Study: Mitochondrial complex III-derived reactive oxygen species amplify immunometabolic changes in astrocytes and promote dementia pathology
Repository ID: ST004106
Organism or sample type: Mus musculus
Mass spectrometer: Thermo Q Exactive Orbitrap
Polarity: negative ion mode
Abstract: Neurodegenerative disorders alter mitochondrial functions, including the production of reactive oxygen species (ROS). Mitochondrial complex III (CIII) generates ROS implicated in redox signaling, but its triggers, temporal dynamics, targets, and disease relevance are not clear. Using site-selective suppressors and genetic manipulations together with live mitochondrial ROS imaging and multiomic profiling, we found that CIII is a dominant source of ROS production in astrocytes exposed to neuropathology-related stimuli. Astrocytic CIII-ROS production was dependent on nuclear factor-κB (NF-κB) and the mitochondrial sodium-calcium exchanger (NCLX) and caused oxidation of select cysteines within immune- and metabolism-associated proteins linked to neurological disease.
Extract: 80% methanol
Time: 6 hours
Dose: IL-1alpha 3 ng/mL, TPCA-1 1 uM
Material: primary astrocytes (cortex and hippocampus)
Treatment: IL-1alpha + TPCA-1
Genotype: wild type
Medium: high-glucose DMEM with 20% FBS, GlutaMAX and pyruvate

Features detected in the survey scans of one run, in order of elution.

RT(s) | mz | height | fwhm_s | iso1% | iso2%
652 | 215.046 | 1.1e5 | 11 | - | -
652 | 324.123 | 1.1e5 | 11 | - | -
652 | 96.973 | 1.0e5 | 9 | - | -
652 | 580.164 | 9.6e4 | 13 | - | -
652 | 489.065 | 9.4e4 | 6 | - | -
652 | 163.840 | 9.1e4 | 11 | - | -
652 | 173.082 | 8.5e4 | 21 | - | -
652 | 248.054 | 6.3e4 | 21 | - | -
653 | 288.909 | 3.8e5 | 11 | - | -
653 | 321.130 | 3.7e5 | 12 | - | -
653 | 263.125 | 3.7e5 | 8 | - | -
653 | 152.872 | 3.5e5 | 19 | - | -
653 | 348.087 | 3.4e5 | 12 | - | -
653 | 135.895 | 3.2e5 | 22 | - | -
653 | 100.946 | 3.2e5 | 15 | - | -
653 | 237.124 | 3.1e5 | 18 | - | -
653 | 379.100 | 2.8e5 | 11 | - | -
653 | 300.039 | 2.8e5 | 18 | - | -
653 | 416.178 | 2.7e5 | 9 | - | -
653 | 171.066 | 2.4e5 | 14 | - | -
653 | 190.072 | 2.4e5 | 18 | - | -
653 | 285.986 | 2.3e5 | 7 | - | -
653 | 154.869 | 2.2e5 | 18 | - | -
653 | 144.030 | 2.1e5 | 15 | - | -
653 | 133.014 | 2.0e5 | 31 | - | -
653 | 232.924 | 2.0e5 | 15 | - | -
653 | 218.049 | 1.9e5 | 9 | - | -
653 | 188.093 | 1.7e5 | 15 | - | -
653 | 194.906 | 1.7e5 | 11 | - | -
653 | 137.986 | 1.6e5 | 26 | - | -
653 | 160.842 | 1.6e5 | 7 | - | -
653 | 432.129 | 1.4e5 | 7 | - | -
653 | 99.009 | 1.4e5 | 27 | - | -
653 | 395.999 | 1.4e5 | 6 | - | -
653 | 190.039 | 1.3e5 | 18 | - | -
653 | 208.009 | 1.3e5 | 9 | - | -
653 | 287.981 | 1.3e5 | 9 | - | -
653 | 154.947 | 1.1e5 | 13 | - | -
653 | 216.099 | 1.1e5 | 27 | - | -
653 | 127.076 | 1.0e5 | 11 | - | -
653 | 356.103 | 9.6e4 | 32 | - | -
653 | 137.892 | 9.4e4 | 21 | - | -
653 | 877.155 | 9.3e4 | 7 | - | -
653 | 199.072 | 8.6e4 | 18 | - | -
653 | 226.083 | 8.0e4 | 15 | - | -
653 | 124.051 | 7.9e4 | 23 | - | -
653 | 184.985 | 7.8e4 | 12 | - | -
653 | 123.902 | 7.4e4 | 19 | - | -
653 | 289.104 | 7.3e4 | 12 | - | -
654 | 522.170 | 3.9e5 | 9 | - | -
654 | 345.141 | 3.1e5 | 19 | - | -
654 | 102.020 | 2.8e5 | 53 | - | -
654 | 509.044 | 1.7e5 | 7 | - | -
654 | 174.953 | 1.4e5 | 9 | - | -
654 | 339.086 | 1.2e5 | 9 | - | -
654 | 162.020 | 1.2e5 | 109 | - | -
654 | 161.981 | 1.0e5 | 11 | - | -
654 | 407.123 | 8.9e4 | 6 | - | -
654 | 260.979 | 8.1e4 | 12 | - | -
654 | 157.036 | 7.2e4 | 19 | - | -
655 | 231.098 | 3.1e5 | 17 | - | -
655 | 329.966 | 2.8e5 | 9 | - | -
655 | 331.962 | 2.2e5 | 8 | - | -
655 | 556.164 | 1.8e5 | 8 | - | -
655 | 150.886 | 1.6e5 | 13 | - | -
655 | 152.884 | 1.6e5 | 13 | - | -
655 | 182.012 | 1.3e5 | 9 | - | -
655 | 287.911 | 1.3e5 | 9 | - | -
655 | 381.098 | 1.2e5 | 9 | - | -
655 | 387.924 | 8.8e4 | 6 | - | -
655 | 388.013 | 8.8e4 | 8 | - | -
655 | 158.082 | 8.2e4 | 101 | - | -
655 | 364.136 | 8.0e4 | 7 | - | -
655 | 425.070 | 6.6e4 | 7 | - | -
655 | 134.897 | 5.7e4 | 12 | - | -
657 | 320.038 | 3.6e5 | 13 | - | -
657 | 332.059 | 3.5e5 | 17 | - | -
657 | 163.991 | 2.4e5 | 8 | - | -
657 | 360.087 | 1.8e5 | 13 | - | -
657 | 329.075 | 1.7e5 | 9 | - | -
657 | 162.077 | 1.6e5 | 12 | - | -
657 | 245.052 | 1.6e5 | 11 | - | -
657 | 116.972 | 1.6e5 | 39 | - | -
657 | 201.952 | 1.3e5 | 8 | - | -
657 | 334.055 | 1.2e5 | 15 | - | -
657 | 132.030 | 1.1e5 | 34 | - | -
657 | 256.919 | 9.5e4 | 7 | - | -
657 | 199.978 | 8.5e4 | 6 | - | -
657 | 133.052 | 7.2e4 | 19 | - | -
657 | 153.019 | 5.1e4 | 59 | - | -
658 | 293.099 | 3.7e5 | 11 | - | -
658 | 333.059 | 2.3e5 | 34 | - | -
658 | 164.002 | 1.6e5 | 8 | - | -
658 | 273.101 | 1.5e5 | 13 | - | -
658 | 267.072 | 1.5e5 | 8 | - | -
658 | 114.056 | 1.4e5 | 41 | - | -
658 | 434.059 | 1.1e5 | 7 | - | -
658 | 354.026 | 1.0e5 | 8 | - | -
658 | 278.000 | 8.8e4 | 10 | - | -
658 | 219.045 | 8.3e4 | 18 | - | -
658 | 389.144 | 7.9e4 | 8 | - | -
658 | 187.061 | 7.6e4 | 27 | - | -
658 | 305.064 | 7.4e4 | 12 | - | -
658 | 242.103 | 6.1e4 | 12 | - | -
658 | 309.109 | 4.9e4 | 7 | - | -
658 | 214.072 | 4.1e4 | 8 | - | -
659 | 216.067 | 3.9e5 | 11 | - | -
659 | 170.833 | 3.1e5 | 14 | - | -
659 | 346.055 | 2.9e5 | 14 | - | -
659 | 168.836 | 2.0e5 | 17 | - | -
659 | 267.024 | 1.7e5 | 8 | - | -
659 | 172.830 | 1.6e5 | 18 | - | -
659 | 328.024 | 1.3e5 | 7 | - | -
659 | 269.021 | 1.1e5 | 6 | - | -
659 | 170.997 | 1.1e5 | 20 | - | -
659 | 104.027 | 9.5e4 | 5 | - | -
659 | 203.056 | 9.3e4 | 25 | - | -
659 | 336.141 | 8.5e4 | 7 | - | -
659 | 485.121 | 7.5e4 | 8 | - | -
659 | 118.969 | 6.7e4 | 19 | - | -
659 | 172.098 | 4.0e4 | 32 | - | -
660 | 397.114 | 1.8e5 | 8 | - | -
660 | 204.033 | 1.5e5 | 13 | - | -
660 | 192.088 | 1.2e5 | 10 | - | -
660 | 239.115 | 1.2e5 | 10 | - | -
660 | 302.064 | 1.0e5 | 14 | - | -
660 | 664.117 | 1.0e5 | 11 | - | -
660 | 299.037 | 9.1e4 | 12 | - | -
660 | 203.092 | 8.8e4 | 10 | - | -
660 | 175.086 | 8.3e4 | 11 | - | -
660 | 72.993 | 7.0e4 | 36 | - | -
660 | 232.082 | 6.5e4 | 8 | - | -
660 | 323.109 | 6.3e4 | 10 | - | -
660 | 174.829 | 6.0e4 | 11 | - | -
660 | 239.140 | 5.7e4 | 12 | - | -
660 | 172.061 | 4.8e4 | 13 | - | -
661 | 212.062 | 3.3e5 | 12 | - | -
661 | 132.954 | 3.2e5 | 15 | - | -
661 | 284.098 | 1.6e5 | 12 | - | -
661 | 154.928 | 8.6e4 | 8 | - | -
661 | 451.133 | 5.6e4 | 6 | - | -
661 | 423.030 | 5.1e4 | 11 | - | -
661 | 140.994 | 5.0e4 | 24 | - | -
661 | 201.077 | 3.4e4 | 10 | - | -
663 | 275.994 | 7.9e4 | 8 | - | -
663 | 453.131 | 6.0e4 | 7 | - | -
663 | 277.991 | 4.7e4 | 7 | - | -
663 | 165.030 | 4.0e4 | 13 | - | -
663 | 177.982 | 3.2e4 | 15 | - | -
664 | 461.056 | 1.1e5 | 11 | - | -
664 | 196.061 | 4.8e4 | 12 | - | -
664 | 517.017 | 3.9e4 | 5 | - | -
664 | 148.044 | 3.3e4 | 11 | - | -
665 | 78.959 | 2.8e5 | 6 | - | -
665 | 459.060 | 1.7e5 | 10 | - | -
665 | 642.125 | 8.8e4 | 7 | - | -
665 | 171.020 | 7.8e4 | 68 | - | -
665 | 213.099 | 6.7e4 | 7 | - | -
665 | 153.868 | 6.1e4 | 8 | - | -
665 | 195.811 | 5.9e4 | 14 | - | -
665 | 299.073 | 5.8e4 | 13 | - | -
666 | 299.099 | 2.3e5 | 13 | - | -
666 | 92.975 | 1.6e5 | 104 | - | -
666 | 437.078 | 1.4e5 | 8 | - | -
666 | 620.144 | 1.3e5 | 8 | - | -
666 | 622.141 | 9.2e4 | 8 | - | -
666 | 222.098 | 6.9e4 | 14 | - | -
666 | 644.122 | 6.1e4 | 6 | - | -
666 | 254.012 | 5.6e4 | 8 | - | -
666 | 155.865 | 5.3e4 | 7 | - | -
666 | 199.805 | 4.6e4 | 6 | - | -
666 | 171.077 | 4.1e4 | 18 | - | -
667 | 280.036 | 1.5e5 | 15 | - | -
667 | 85.029 | 1.4e5 | 43 | - | -
667 | 439.074 | 9.5e4 | 10 | - | -
667 | 169.040 | 6.0e4 | 12 | - | -
667 | 803.209 | 5.9e4 | 6 | - | -
667 | 586.164 | 5.9e4 | 7 | - | -
667 | 499.077 | 4.5e4 | 7 | - | -
667 | 155.010 | 4.4e4 | 23 | - | -
667 | 155.035 | 4.1e4 | 15 | - | -
667 | 710.182 | 4.0e4 | 8 | - | -
667 | 135.020 | 3.7e4 | 18 | - | -
667 | 169.025 | 3.4e4 | 10 | - | -
667 | 203.030 | 3.4e4 | 17 | - | -
669 | 122.985 | 2.6e5 | 13 | - | -
669 | 584.167 | 1.8e5 | 8 | - | -
669 | 287.101 | 1.4e5 | 11 | - | -
669 | 891.250 | 9.8e4 | 6 | - | -
669 | 134.865 | 9.5e4 | 14 | - | -
669 | 377.113 | 5.8e4 | 8 | - | -
669 | 227.015 | 5.8e4 | 21 | - | -
669 | 182.058 | 5.8e4 | 7 | - | -
669 | 167.035 | 4.8e4 | 14 | - | -
669 | 767.231 | 4.5e4 | 6 | - | -
669 | 183.006 | 3.6e4 | 12 | - | -
669 | 855.272 | 3.4e4 | 7 | - | -
669 | 163.040 | 3.4e4 | 14 | - | -
670 | 286.104 | 2.4e5 | 13 | - | -
670 | 159.066 | 1.6e5 | 37 | - | -
